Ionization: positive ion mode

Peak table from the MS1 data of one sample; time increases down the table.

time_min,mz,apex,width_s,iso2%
9.24,149.030,3.0e0,3,-
9.25,223.993,6.1e0,4,-
9.25,126.961,4.3e0,3,-
9.25,410.192,4.1e0,3,-
9.25,195.918,4.1e0,3,-
9.26,457.223,2.0e0,6,-
9.27,111.988,1.8e1,6,-
9.28,100.511,3.0e1,19,-
9.29,142.994,6.1e0,6,-
9.29,282.930,3.0e0,6,-
9.30,112.960,2.2e1,3,-
9.31,159.972,1.3e1,10,-
9.32,114.973,1.1e1,6,-
9.33,125.966,4.1e0,4,-
9.34,139.992,2.3e1,21,-
9.34,241.891,1.8e1,12,-
9.34,149.024,4.3e0,6,-
9.34,179.106,4.1e0,4,-
9.34,154.992,1.8e1,5,-
9.34,112.964,1.4e1,3,-
9.34,146.978,6.1e0,4,-
9.35,143.961,1.3e1,5,-
9.35,112.519,1.2e1,6,-
9.35,102.011,4.9e0,8,-
9.36,275.893,3.0e0,4,-
9.37,124.967,5.2e0,8,-
9.37,171.151,4.1e0,3,-
9.38,156.966,7.9e0,4,-
9.39,187.969,4.1e0,4,-
9.39,239.889,4.1e0,8,-
9.40,138.977,5.1e0,4,-
9.41,102.092,5.2e0,6,-
9.42,130.014,9.1e0,12,-
9.43,101.079,5.1e0,4,-
9.44,102.040,6.1e0,2,-
9.44,102.014,5.1e0,8,-
9.44,204.975,4.1e0,7,-
9.45,160.971,5.1e0,3,-
9.45,112.958,1.3e1,6,-
9.45,113.016,1.1e1,5,-
9.45,137.993,6.1e0,9,-
9.46,241.894,1.9e1,6,-
9.50,154.988,2.1e1,8,-
9.50,100.962,2.0e0,3,-
9.50,179.071,2.0e0,6,-
9.50,112.788,2.0e0,5,-
9.51,112.522,7.1e0,4,-
9.51,144.984,5.1e0,4,-
9.51,101.069,4.1e0,6,-
9.51,182.984,2.1e1,6,-
9.51,100.013,1.0e1,5,-
9.51,129.963,4.3e0,2,-
9.52,185.989,2.0e0,5,-
9.53,110.021,3.5e1,90,-
9.54,115.967,2.2e1,19,-
9.54,140.995,1.2e1,5,-
9.54,282.905,3.0e0,4,-
9.55,159.968,1.3e1,6,-
9.56,163.988,7.1e0,5,-
9.56,127.963,3.0e0,6,-
9.57,111.990,2.5e1,7,-
9.58,158.009,1.4e1,3,-
9.58,102.030,8.1e0,4,-
9.59,241.890,2.5e1,6,-
9.60,114.973,1.2e1,5,-
9.60,282.923,5.1e0,5,-
9.61,103.963,3.0e0,5,-
9.61,109.519,2.0e0,5,-
9.62,110.905,2.0e0,5,-
9.62,102.025,9.1e0,4,-
9.62,112.086,5.1e0,3,-
9.63,259.907,4.1e0,5,-
9.63,371.329,3.0e0,5,-
9.63,108.966,3.0e0,5,-
9.64,117.936,6.1e0,4,-
9.65,112.518,1.1e1,6,-
9.65,128.053,3.0e0,5,-
9.66,112.960,1.3e1,2,-
9.66,131.975,6.1e0,3,-
9.66,100.955,4.5e0,4,-
9.67,111.985,1.9e1,14,-
9.67,113.019,1.4e1,12,-
9.67,117.965,1.0e1,5,-
9.67,114.978,6.6e0,3,-
9.67,144.985,6.1e0,5,-
9.68,243.892,1.0e1,3,-
9.68,114.071,2.0e0,4,-
9.70,154.993,2.0e1,6,-
9.70,142.986,7.7e0,4,-
9.70,116.980,2.0e0,5,-
9.73,112.956,8.1e0,4,-
9.74,241.888,2.0e1,3,-
9.74,186.001,3.0e0,4,-
9.75,141.962,3.8e1,5,-
9.75,425.774,2.0e0,3,-
9.76,115.967,2.0e1,7,-
9.77,140.996,1.4e1,7,-
9.77,139.024,5.1e0,5,-
9.78,125.973,7.1e0,3,-
9.78,147.972,5.1e0,7,-
9.78,131.968,4.1e0,3,-
9.78,140.964,6.1e0,5,-
9.78,124.961,4.1e0,5,-
9.79,130.009,1.1e1,6,-
9.79,159.962,1.0e1,4,-
9.79,100.009,6.1e0,4,-
9.79,244.875,3.0e0,4,-
9.80,432.760,2.0e0,4,-
9.83,115.971,1.9e1,14,-
9.83,144.993,6.1e0,5,-
9.84,483.258,2.0e0,4,-
9.85,141.002,1.1e1,7,-
9.86,139.993,2.4e1,13,-
9.86,112.964,1.4e1,8,-
9.86,100.014,1.0e1,10,-
9.86,139.023,4.1e0,5,-
9.88,153.989,1.0e1,4,-
9.88,156.971,8.9e0,7,-
9.89,127.976,5.1e0,5,-
9.90,169.979,1.5e1,8,-
9.91,169.985,1.4e1,7,-
9.91,140.996,9.0e0,4,-
9.91,100.008,7.4e0,3,-
9.92,112.522,1.6e1,6,-
9.93,241.886,1.9e1,3,-
9.93,131.987,2.0e0,5,-
9.94,140.966,5.1e0,4,-
9.95,113.020,1.0e1,5,-
9.95,114.975,7.5e0,4,-
9.96,187.961,3.0e0,5,-
9.97,111.521,2.1e1,15,-
9.97,154.994,2.0e1,8,-
9.97,145.930,8.4e0,4,-
9.97,100.016,7.1e0,2,-
9.99,101.516,5.1e0,6,-
10.01,187.961,3.0e0,5,-
10.04,176.964,3.0e0,3,-
10.05,114.975,7.9e0,6,-
10.05,144.990,5.2e0,5,-
10.07,346.305,1.4e1,3,-
10.07,142.968,6.1e0,5,-
10.09,112.962,1.6e1,4,-
10.09,102.090,4.2e0,4,-
10.10,165.989,7.7e0,5,-
10.10,101.008,4.1e0,4,-
10.11,113.017,9.9e0,8,-
10.11,141.962,3.3e1,4,-
10.11,127.967,3.0e0,6,-
10.12,130.008,1.0e1,6,-
10.12,140.996,8.1e0,6,-
10.13,154.988,1.5e1,7,-
10.13,102.096,6.1e0,4,-
10.14,128.957,3.5e1,6,-
10.14,111.986,2.5e1,13,-
10.15,143.962,1.6e1,5,-
10.15,223.993,5.1e0,4,-
10.15,199.991,5.1e0,6,-
10.15,102.513,2.0e0,5,-
10.16,100.013,9.1e0,7,-
10.16,149.955,7.1e0,6,-
10.18,102.016,6.1e0,4,-
10.18,615.300,6.1e0,5,-
10.18,117.942,5.2e0,7,-
10.19,497.316,3.6e1,5,-
10.19,699.364,2.9e1,3,-
10.19,346.301,2.4e1,4,-
10.19,113.019,1.2e1,6,-
10.19,102.090,3.0e0,5,-
10.20,661.380,7.1e0,3,-
10.20,733.301,5.1e0,4,-
10.20,101.012,5.1e0,8,-
10.21,659.386,3.6e1,7,-
10.21,346.306,3.2e1,9,-
10.21,101.510,7.1e0,4,-
10.21,153.133,5.1e0,3,-
10.22,110.519,6.0e0,6,-
10.23,128.953,3.4e1,2,-
10.23,731.302,2.4e1,6,-
10.23,102.090,3.0e0,5,-
10.24,241.888,1.7e1,4,-
10.25,381.276,1.8e1,7,-
10.25,337.251,1.7e1,5,-
10.26,184.987,1.5e1,5,-
10.26,261.230,1.5e1,3,-
10.26,100.018,5.1e0,4,-
10.27,128.955,3.5e1,11,-
10.27,130.969,3.4e1,9,-
10.27,100.510,3.1e1,9,-
10.27,111.524,1.8e1,15,-
10.27,141.961,3.9e1,4,-
10.27,130.973,3.2e1,6,-
10.27,169.983,1.3e1,9,-
10.27,101.009,3.0e0,5,-
10.28,116.972,3.0e0,3,-
10.29,497.324,3.4e1,4,-
10.29,139.992,2.9e1,20,-
10.29,112.518,1.3e1,4,-
10.29,130.011,1.0e1,6,-
10.29,138.982,5.1e0,3,-
10.29,155.985,4.5e0,4,-
